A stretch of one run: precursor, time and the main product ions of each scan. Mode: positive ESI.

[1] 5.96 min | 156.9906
74.938 291
75.936 10
78.998 48
92.948 94
97.008 73
102.092 14
106.992 253
110.072 19
115.964 999
116.962 27
116.972 15
125.003 259
133.975 155
134.972 13
156.991 12

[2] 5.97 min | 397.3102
81.070 310
95.086 539
98.097 135
105.070 158
107.086 248
109.101 374
119.086 236
121.101 422
123.117 259
133.101 308
135.117 324
137.133 205
147.117 999
149.132 244
161.132 938
173.132 135
191.180 247
203.180 299

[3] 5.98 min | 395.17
57.071 23
65.940 10
81.071 17
85.065 20
95.086 18
96.081 25
98.097 999
99.100 47
114.092 21
182.154 148
311.117 485
312.120 66
395.176 24

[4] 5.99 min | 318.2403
55.055 21
57.071 33
67.055 29
69.070 22
83.086 23
93.070 23
95.049 26
95.086 48
107.086 35
109.101 23
119.086 37
121.101 23
139.988 21
147.117 32
161.132 27
199.132 28
256.158 26
318.240 999

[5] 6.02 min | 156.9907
74.938 288
78.998 41
92.948 84
97.008 66
106.992 229
110.071 18
115.964 999
116.961 19
116.972 14
125.003 225
133.975 163
156.990 12

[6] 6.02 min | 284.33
57.071 18
60.081 51
85.102 11
115.964 18
116.972 59
210.884 17
215.889 16
220.867 14
225.091 8
228.893 7
233.900 129
234.900 7
238.879 59
251.911 8
253.086 14
256.890 12
261.894 15
284.331 999

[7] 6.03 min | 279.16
55.055 28
57.071 286
67.055 110
69.070 45
71.086 29
79.055 39
81.070 146
83.086 27
93.070 72
94.074 24
95.086 130
107.086 39
109.101 56
121.101 39
123.117 24
135.117 31
149.023 999
150.027 85

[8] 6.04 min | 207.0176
57.071 48
58.074 18
64.020 26
81.070 20
95.086 24
115.964 999
116.961 21
116.973 27
119.086 21
133.975 198
141.057 41
142.975 20
147.117 35
149.023 49
150.027 101
150.062 33
184.001 35
184.969 27

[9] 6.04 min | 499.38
58.066 113
59.074 33
60.082 54
67.055 28
69.071 16
81.070 28
85.029 14
95.086 29
113.060 14
144.102 111
145.106 14
162.113 19
236.149 999
237.153 214
238.154 24
480.369 42
481.373 42
499.383 63

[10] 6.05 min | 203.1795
67.055 62
81.070 273
84.960 107
93.070 62
95.086 999
96.089 56
105.070 188
107.086 305
109.101 775
119.086 444
121.101 177
123.117 169
133.101 418
147.117 420
148.120 51
161.132 310
175.148 113
203.179 828

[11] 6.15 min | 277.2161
55.055 152
67.055 263
69.070 214
79.055 501
81.070 371
83.086 156
91.055 125
93.070 999
95.086 296
105.070 188
107.086 554
119.086 157
121.101 334
133.101 125
135.117 308
147.117 174
149.132 199
161.132 168

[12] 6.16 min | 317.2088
67.055 72
80.888 83
93.070 109
95.086 182
109.102 165
117.959 92
147.117 142
155.071 93
199.133 82
317.208 999

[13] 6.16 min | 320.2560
61.011 63
62.019 26
81.070 40
93.070 33
107.086 59
109.102 53
133.101 31
155.975 27
320.256 999

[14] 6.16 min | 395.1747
57.071 43
69.070 47
81.070 44
83.086 33
95.086 48
98.097 999
99.100 50
107.086 36
109.102 49
133.101 32
135.117 30
145.101 31
147.117 62
159.117 42
161.132 35
182.154 144
311.117 491
312.120 67

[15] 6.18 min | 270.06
116.985 863
131.000 432
134.995 74
140.984 64
143.000 247
144.979 88
145.016 83
155.000 67
155.036 72
158.995 855
161.011 187
173.010 369
174.990 412
177.005 149
189.006 147
247.047 999
248.050 132
265.058 248

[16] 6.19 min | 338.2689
55.055 149
67.055 275
69.070 398
81.070 509
93.070 213
95.086 417
97.101 173
109.101 224
121.101 345
128.143 220
139.112 486
261.221 194
278.247 266
296.258 999
297.263 147
310.274 491
320.258 148
338.269 308

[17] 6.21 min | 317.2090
51.968 151
57.071 218
60.045 233
69.070 322
81.070 364
107.086 282
109.102 306
114.091 168
119.087 172
131.085 257
155.070 209
177.153 180
215.182 172
317.207 999

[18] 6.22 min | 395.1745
57.071 30
69.070 17
81.070 18
85.065 17
95.086 21
96.081 26
98.097 999
99.100 47
107.086 18
147.117 16
182.154 161
183.158 16
189.006 24
191.000 16
294.090 20
311.117 495
312.119 68
395.172 28

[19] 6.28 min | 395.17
57.071 39
69.071 32
95.086 46
96.081 34
98.097 999
99.100 37
109.101 36
147.117 47
159.117 34
170.994 54
174.990 88
176.985 44
182.154 139
185.011 27
189.005 167
191.001 87
311.117 520
312.119 76

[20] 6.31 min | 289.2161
81.070 575
93.070 292
95.086 653
105.070 264
107.086 751
109.101 836
119.086 312
121.101 554
123.117 999
133.101 273
135.117 438
147.116 234
149.133 227
173.132 271
187.148 348
243.211 440
271.206 300
289.216 363

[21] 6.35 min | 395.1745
57.071 43
69.071 40
81.070 37
95.086 37
96.081 26
98.097 999
99.100 49
109.101 42
121.101 30
133.101 30
135.117 33
147.117 54
159.116 48
161.132 37
173.133 30
182.154 164
311.117 541
312.119 68

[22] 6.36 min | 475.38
57.071 27
58.066 94
59.074 30
60.081 44
71.086 24
85.102 16
95.086 17
113.060 14
144.102 117
162.112 20
236.149 999
237.152 170
238.154 20
313.273 19
412.377 15
456.368 72
457.371 41
475.382 52

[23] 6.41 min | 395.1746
57.070 27
69.070 17
81.070 20
95.086 21
96.081 30
98.097 999
99.100 38
109.101 17
147.117 16
174.990 19
182.154 159
183.157 18
187.026 20
201.043 19
294.090 18
311.117 525
312.120 74
395.173 20

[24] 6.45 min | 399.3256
57.071 125
69.070 109
71.086 125
81.070 650
95.086 923
107.086 153
109.101 477
121.101 164
123.117 427
135.117 184
137.132 999
147.117 144
149.132 182
159.117 106
161.132 98
173.133 146
175.148 146
203.179 132

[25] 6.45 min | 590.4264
57.071 236
69.071 16
71.086 461
85.102 229
87.045 112
89.060 999
90.063 39
93.070 32
121.065 265
133.086 324
135.080 29
147.081 98
149.096 35
163.111 32
165.091 138
177.112 35
247.205 293
291.232 118

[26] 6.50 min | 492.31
64.075 23
112.037 17
155.068 34
193.120 14
208.094 157
209.098 28
292.151 35
306.204 806
307.207 268
308.210 22
378.224 58
379.228 21
405.236 94
406.239 45
420.272 999
421.275 539
422.278 71
492.312 393

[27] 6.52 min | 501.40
58.066 106
59.074 34
60.082 40
69.071 28
81.070 15
83.086 21
89.060 17
95.086 22
113.060 16
144.102 122
145.105 17
162.112 20
236.149 999
237.153 212
238.154 24
482.384 60
483.387 51
501.398 72

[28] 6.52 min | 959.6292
208.094 28
306.204 164
307.207 23
378.224 29
405.236 67
406.241 12
420.272 400
421.276 61
491.309 999
492.312 191

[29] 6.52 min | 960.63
208.094 48
306.204 207
307.207 55
378.224 27
405.236 81
406.240 29
420.272 436
421.276 162
422.277 17
491.309 999
492.313 461
493.314 51

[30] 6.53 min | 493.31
86.097 18
112.037 16
155.068 31
208.094 101
209.098 62
293.155 20
306.204 326
307.207 560
308.210 92
379.228 50
405.236 19
406.239 82
407.241 18
420.272 167
421.275 999
422.278 288
423.281 31
493.315 225

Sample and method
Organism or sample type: Euphorbiaceae
Instrument: Q-Exactive Plus
Preparation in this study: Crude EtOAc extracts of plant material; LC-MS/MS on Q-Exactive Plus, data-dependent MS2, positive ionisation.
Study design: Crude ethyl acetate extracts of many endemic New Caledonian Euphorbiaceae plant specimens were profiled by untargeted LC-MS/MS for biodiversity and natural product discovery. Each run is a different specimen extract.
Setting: New Caledonia
Extract: ethyl acetate
Method: Q-Exactive Plus, ddMS2, positive mode
Material: plant crude extract
Dataset: New Caledonian Euphorbiaceae part2
